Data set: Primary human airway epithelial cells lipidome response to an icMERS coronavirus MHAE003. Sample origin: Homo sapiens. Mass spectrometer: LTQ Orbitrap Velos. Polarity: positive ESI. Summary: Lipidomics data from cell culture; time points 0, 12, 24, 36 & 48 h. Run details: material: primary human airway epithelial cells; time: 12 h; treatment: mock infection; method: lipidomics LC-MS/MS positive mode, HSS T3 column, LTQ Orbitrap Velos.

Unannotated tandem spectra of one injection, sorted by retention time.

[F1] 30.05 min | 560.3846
419.5098/11
455.8282/6
473.3623/65
475.3510/6
486.5769/10
497.4388/26
499.5719/6
500.5004/10
503.5551/9
504.5686/6
515.5453/16
523.6603/6
524.6318/9
525.5628/14
541.6097/48
542.5948/100
543.5111/61
551.5785/10

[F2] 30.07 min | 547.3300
292.2550/12
435.5117/5
473.5240/17
474.4527/11
484.5719/6
487.5916/31
488.5636/10
489.5736/17
490.4561/14
491.5040/22
501.6116/10
502.6088/12
511.6734/11
512.5619/5
515.5540/6
528.4882/20
529.5603/100
530.4841/31

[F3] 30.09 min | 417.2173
305.1835/4
319.2434/6
361.2782/100
363.3416/11
375.2797/10
399.4732/6

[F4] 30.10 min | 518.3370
361.1563/15
417.2188/100
473.2815/57

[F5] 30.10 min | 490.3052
125.9993/6
183.8355/5
205.9412/6
217.0916/6
263.0429/6
283.1133/6
304.0834/8
359.1409/18
360.1443/29
378.2681/9
415.2037/15
416.2066/100
432.3881/6
434.2151/17
456.2409/6
465.1971/6
472.2661/27
474.1948/6

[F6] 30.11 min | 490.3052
393.4310/7
416.4167/6
427.4099/14
434.3946/16
455.4821/5
471.7354/8
472.4575/100
473.4728/21

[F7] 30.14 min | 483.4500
227.2564/8
255.2187/24
297.3029/10
335.3930/5
339.3697/5
399.3948/8
405.4812/5
423.4652/21
424.8450/7
425.5145/26
427.2846/47
437.7418/17
438.5266/24
439.4608/5
451.3254/5
465.5147/100
466.5314/36
474.7723/6

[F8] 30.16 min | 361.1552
119.1335/6
137.0870/16
263.2052/8
305.2551/100
306.0342/5
307.2271/13
319.2554/12

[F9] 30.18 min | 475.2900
417.4168/13
418.4277/84
419.3955/100
420.0083/7
458.5392/9

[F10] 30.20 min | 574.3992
473.5190/86
474.4745/100
475.4912/70
485.4679/15
489.5312/11
499.7458/11
511.7567/25
514.5533/28
515.5995/38
516.5779/28
518.5513/19
519.1939/20
528.7629/19
529.7119/22
539.6476/12
555.6991/66
556.6702/98
557.6555/32

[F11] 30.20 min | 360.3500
115.0753/11
191.1066/8
192.1107/4
251.0462/6
263.0464/39
304.0815/8
305.0934/100
307.1092/12
319.1095/10
342.2787/12

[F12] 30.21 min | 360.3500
263.1295/10
304.3376/6
305.1967/100
307.2002/11
319.2015/15
343.4106/6

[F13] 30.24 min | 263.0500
219.2600/8
245.2990/100

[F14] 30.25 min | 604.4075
132.1674/64
228.2554/100
229.1977/16
341.3209/10
363.7202/8
379.4525/8
385.2702/10
474.5721/9
491.5905/27
492.5046/40
499.5409/12
504.5595/10
541.4518/7
546.6149/13
585.8215/12
586.7043/47
587.7272/19
595.8265/14

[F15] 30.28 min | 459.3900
273.3106/8
291.2635/20
319.3837/4
332.3403/12
333.3340/16
375.2697/5
386.4703/6
399.4493/8
403.4158/65
413.4788/7
415.5121/6
423.5212/8
441.4892/100
442.4479/35

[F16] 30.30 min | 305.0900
251.1733/51
263.1915/100

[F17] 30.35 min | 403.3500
385.4481/100
386.1644/6

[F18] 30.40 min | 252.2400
113.1554/15
138.9890/4
153.1532/100
154.0107/9
181.1077/23

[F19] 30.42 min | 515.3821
309.3522/6
363.3450/5
375.3934/4
399.2618/6
417.4574/4
439.4407/6
441.5140/10
455.5147/14
456.6609/6
459.4131/35
469.4381/6
473.3741/17
479.5536/5
480.5512/5
483.3696/7
497.6042/100
498.5823/19

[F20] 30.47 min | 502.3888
292.3262/10
295.2659/10
296.3098/5
309.2695/5
331.3684/26
384.4717/5
416.8217/5
439.5291/12
442.5220/6
443.4393/6
444.4953/9
445.4893/31
446.3855/25
457.4406/100
467.5186/15
483.5686/32
484.5281/61
485.5291/63

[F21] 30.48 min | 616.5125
432.5050/25
462.5553/49
503.5766/19
504.5691/100
505.5240/7
530.6375/7
544.6459/15
557.6523/8
558.6785/6
571.6716/10
586.6602/48
587.6948/5
598.6147/12
599.7167/12
601.6627/41
602.7130/4

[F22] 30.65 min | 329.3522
123.1499/19
135.1744/37
149.1096/12
171.1546/16
173.2060/17
175.2173/100
189.0626/19
217.2199/84
241.1458/20
245.2979/53
246.2288/14
251.1531/30
253.1937/88
267.2378/17
271.3058/11
274.0766/24
292.8017/15
298.7307/21

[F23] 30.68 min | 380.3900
150.8826/40
156.0461/39
198.0788/100
224.2765/39
255.3163/56
281.0767/38
297.1805/74
325.0656/75
334.4006/71
336.8343/53
349.4247/52
351.4204/45
353.4357/41

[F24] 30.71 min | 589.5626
311.3889/35
477.5223/15
501.7343/7
502.6876/60
503.6795/6
513.6740/8
526.4587/8
529.6751/25
530.7554/8
531.6592/19
532.7758/13
533.5189/16
534.3337/6
544.7112/6
553.6639/13
557.7956/8
571.7082/100
572.7047/21

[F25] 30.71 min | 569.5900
100.1124/11
135.0797/11
149.0598/8
175.1460/5
222.9570/5
227.2015/13
251.8537/5
257.3018/5
262.2302/6
284.2947/52
285.2979/100
286.3008/44
374.1452/5

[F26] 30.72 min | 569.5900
449.4550/8
481.6989/7
484.4475/15
488.6707/7
493.5984/10
505.6817/10
506.6501/36
509.5727/23
511.5213/28
512.7122/24
513.6578/38
524.6098/19
525.5198/7
534.5347/8
537.5505/7
551.5354/100
552.5894/32
560.7687/16

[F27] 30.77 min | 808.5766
199.2126/64
227.2659/100
459.4004/4
487.4423/4
749.8188/11
790.7280/9
791.7550/53

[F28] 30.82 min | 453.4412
191.1873/13
233.2106/37
327.3170/6
395.4778/15
397.4276/33
411.4352/8
435.5278/100
436.4649/31

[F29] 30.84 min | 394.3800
123.1513/5
151.1942/8
157.1581/4
165.0587/6
338.4212/9
377.4206/100

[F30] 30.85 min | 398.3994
99.0804/6
183.1740/17
354.3738/5
355.3761/45
356.3793/9
380.3884/100
398.3962/43

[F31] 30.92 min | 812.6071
199.2163/68
208.0411/11
227.2521/100
359.3828/5
605.8563/10
627.6949/7
714.8358/4
725.7700/13
794.6379/6
795.8379/13

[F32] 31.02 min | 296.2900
95.0841/10
97.1247/100
125.1393/59
140.1724/11
184.2318/59
199.2555/16
212.2581/84
213.2190/38
219.2724/8
251.2882/22
254.3067/15

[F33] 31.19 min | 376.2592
208.2590/4
235.2179/5
250.3064/5
263.3028/6
291.2432/7
293.2599/17
302.3715/6
312.9967/9
319.3751/4
320.3347/12
329.3897/5
340.6667/6
348.4195/4
358.4188/100
359.3396/20

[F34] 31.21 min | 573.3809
203.1710/15
417.3907/9
461.5191/83
499.5255/14
501.1845/10
512.5910/11
513.5510/13
514.7156/12
515.5974/21
516.6100/19
517.4996/34
527.5869/14
528.7708/12
537.6871/10
541.6580/10
554.6344/30
555.6064/100
556.5357/27

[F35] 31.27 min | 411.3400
123.1108/31
139.0324/18
156.0728/39
217.2211/51
225.2624/100
285.3390/40
287.2786/90
293.3333/25
353.4309/55
368.6602/37
375.6671/52
378.6928/33

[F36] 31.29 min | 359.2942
189.1272/4
191.1065/100
192.1097/50
206.1537/19
359.2923/58

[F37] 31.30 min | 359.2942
85.0900/10
115.1015/13
143.1021/12
150.1173/6
157.1814/5
191.1199/100
192.2033/45
193.0732/5
206.1059/47
290.2995/6
297.3575/8
302.2198/7
303.3392/6
304.3611/9
316.3285/9
318.2444/6
325.3535/9
343.4076/51

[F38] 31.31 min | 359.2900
149.1767/5
163.1965/6
191.2153/100
243.2343/6
275.2201/10
289.3489/9
303.3499/12
342.3987/9

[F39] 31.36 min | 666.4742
138.1382/13
210.2179/100
648.7507/6

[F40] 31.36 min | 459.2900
347.1394/13
385.1944/5
402.2274/36
403.2330/100
441.2550/28

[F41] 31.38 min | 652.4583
195.1077/15
196.2469/100
196.9799/7
547.5745/4
596.6091/7
634.7443/6
635.5815/5

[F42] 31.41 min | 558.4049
446.4559/8
457.4142/47
458.5379/40
459.4374/45
473.4962/7
497.4932/59
498.4772/13
499.5184/6
500.5904/14
501.4964/26
502.4308/27
512.6248/7
513.6277/12
515.5542/47
522.9134/6
539.5740/27
540.5944/100
541.4895/63

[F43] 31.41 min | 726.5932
270.3155/100
401.2238/74
457.2866/31

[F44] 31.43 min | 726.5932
401.3651/15
457.4240/100

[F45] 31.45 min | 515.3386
403.2031/20
441.2553/38
459.2653/100

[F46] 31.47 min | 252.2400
113.1047/10
138.1459/100

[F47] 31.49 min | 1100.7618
228.0870/15
359.4251/24
487.5818/11
513.5010/5
531.5627/14
557.5723/7
575.5684/5
601.6642/6
619.7545/5
663.7153/5
707.7428/4
857.8181/19
1015.6487/4
1081.9692/4
1082.9501/10
1084.0546/100

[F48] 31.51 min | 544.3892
427.7381/5
430.9025/8
432.4864/10
447.6808/6
457.4998/100
470.6610/7
485.8716/6
486.7080/6
487.5772/9
488.8802/19
499.6616/18
509.5945/13
510.7343/6
521.7058/6
525.6819/13
526.8760/55
527.7269/17
536.0722/6

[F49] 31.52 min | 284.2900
71.0495/18
196.2390/6
224.1856/21
225.2487/15
228.2702/5
239.2345/19
242.2320/6
266.3258/100
267.2987/39
270.1341/5

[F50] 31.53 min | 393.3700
109.1405/8
151.1758/8
165.1703/5
169.2037/14
309.3662/5
337.4034/14
376.4439/100

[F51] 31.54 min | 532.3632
308.3778/11
391.4719/11
420.5125/10
447.5199/12
457.4942/94
458.5268/12
469.5640/16
471.4931/15
472.5032/11
474.5798/21
475.5113/13
476.5296/20
487.5225/57
496.5888/15
497.5841/17
513.6510/45
514.5862/100
515.5311/51

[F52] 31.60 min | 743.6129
322.3579/5
476.5259/39
477.4925/8
544.5906/10
545.5975/7
588.6740/13
589.6719/6
630.7085/32
631.6864/100

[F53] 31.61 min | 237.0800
195.0768/100
195.7885/10
219.2466/17

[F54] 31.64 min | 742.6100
98.0965/7
140.1068/5
184.0732/10
322.2348/20
388.2819/6
390.2973/7
460.3632/7
476.3575/50
477.3649/5
501.3654/9
527.4174/5
543.4127/4
544.4199/42
557.4268/4
588.4825/17
630.4803/74
656.5447/5
742.6057/100

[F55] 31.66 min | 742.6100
460.4985/4
476.5069/11
477.5304/7
544.5853/25
588.6715/5
589.6925/5
630.6376/100
656.7504/8
724.6838/4

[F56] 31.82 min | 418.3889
95.1334/6
113.1089/41
131.0734/100
132.0436/16
373.4298/9
400.4352/44
401.4078/14

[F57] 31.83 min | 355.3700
104.1329/9
176.1169/8
229.2804/9
267.1652/7
285.3160/4
295.2443/5
337.4191/100
338.4096/24

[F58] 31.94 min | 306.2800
121.1513/7
127.0661/5
136.0631/4
137.0971/11
139.8751/5
148.9254/6
152.1148/6
180.1682/13
192.1226/9
218.2579/6
232.2825/9
243.1478/15
247.2259/9
249.3044/16
287.3483/17
288.3344/100
289.2867/20

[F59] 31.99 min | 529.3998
259.2703/5
379.3979/5
403.4673/7
416.4592/6
451.0781/10
466.5079/11
469.4579/7
473.4200/85
476.8178/5
480.0167/7
484.7184/11
493.5568/10
494.6558/6
497.6617/13
511.0797/37
511.7088/100
512.6033/18
521.0724/7

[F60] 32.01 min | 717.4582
135.0804/14
149.0958/5
184.0731/68
191.1428/100
519.4243/5
563.4897/4
604.4385/6
605.4977/12
631.5530/5

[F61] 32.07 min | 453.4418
183.1642/4
232.2341/7
233.2341/6
327.3943/5
397.4848/8
417.6628/7
435.4608/100
436.4722/24

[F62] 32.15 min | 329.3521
125.0875/10
149.1490/10
175.1871/12
191.1726/17
195.1752/10
197.1432/9
201.1963/8
203.1842/43
213.2281/12
217.2087/10
251.1189/30
253.2265/23
271.3041/15
283.3207/14
299.3592/100
301.3712/9
311.3494/82
320.3769/11

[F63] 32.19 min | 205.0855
109.1444/46
135.0966/97
145.0846/10
149.1903/100
159.0541/9
162.1622/8
201.2179/15

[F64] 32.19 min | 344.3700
91.0306/19
145.9469/20
154.0488/21
180.8409/18
187.1133/34
197.0276/17
201.1286/20
212.8501/21
243.1738/100
286.9459/18
326.3336/57

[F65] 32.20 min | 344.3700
149.1980/5
187.1292/13
218.9153/15
243.2586/100
257.3166/5
287.2576/6
296.3097/5
300.1971/9
327.3627/37

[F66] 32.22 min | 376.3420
125.9024/28
136.1627/22
151.1629/38
223.2776/16
225.2256/18
250.2151/73
259.3151/17
283.1395/16
291.3471/19
293.3370/100
316.3326/19
320.3198/36
332.7264/23
347.7485/22
348.9457/49
360.1189/24

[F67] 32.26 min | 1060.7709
227.2617/100
271.2503/8
359.3773/12
817.8914/4
1043.9332/21

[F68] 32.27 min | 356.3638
203.1651/4
231.2460/100
231.8648/8
245.2785/5
273.3123/8
283.3532/5
295.3424/4

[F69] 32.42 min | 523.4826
311.3063/7
435.6624/6
464.5563/5
467.4904/13
478.6686/4
487.5919/9
505.5617/100

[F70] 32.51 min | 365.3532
123.1592/100
135.1537/31
151.1167/34
155.1690/32
177.1928/36
197.2397/29
207.0992/66
221.2335/47
239.2690/26
289.3523/92
297.2904/29
305.2908/57

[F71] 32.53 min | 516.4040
345.3566/5
389.4762/6
404.4347/22
442.5138/8
453.3343/21
456.4297/10
457.4757/8
458.5322/12
459.4863/17
460.4381/39
471.4656/100
472.4868/4
480.5159/4
481.5008/4
497.8172/14
498.5888/61
499.5477/26
507.8158/6

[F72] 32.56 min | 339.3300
95.1322/56
109.1397/83
111.1309/80
121.1393/26
123.1034/58
135.1138/34
167.0421/22
183.1794/21
213.2694/30
219.2494/23
255.3180/59
283.2973/100
293.3680/42
322.3543/86

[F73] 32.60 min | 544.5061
140.1152/43
406.4623/19
433.7146/29
471.6516/6
481.6762/17
483.8662/7
484.7129/14
486.5709/20
488.5263/81
501.5457/8
508.6591/16
514.6780/6
525.7429/12
526.6829/100
527.6216/34

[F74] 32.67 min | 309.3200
123.1480/100
127.0346/15
133.0381/12
161.0975/16
166.2034/12
169.1351/19
183.1629/29
217.2589/16
235.2025/49
290.8086/21
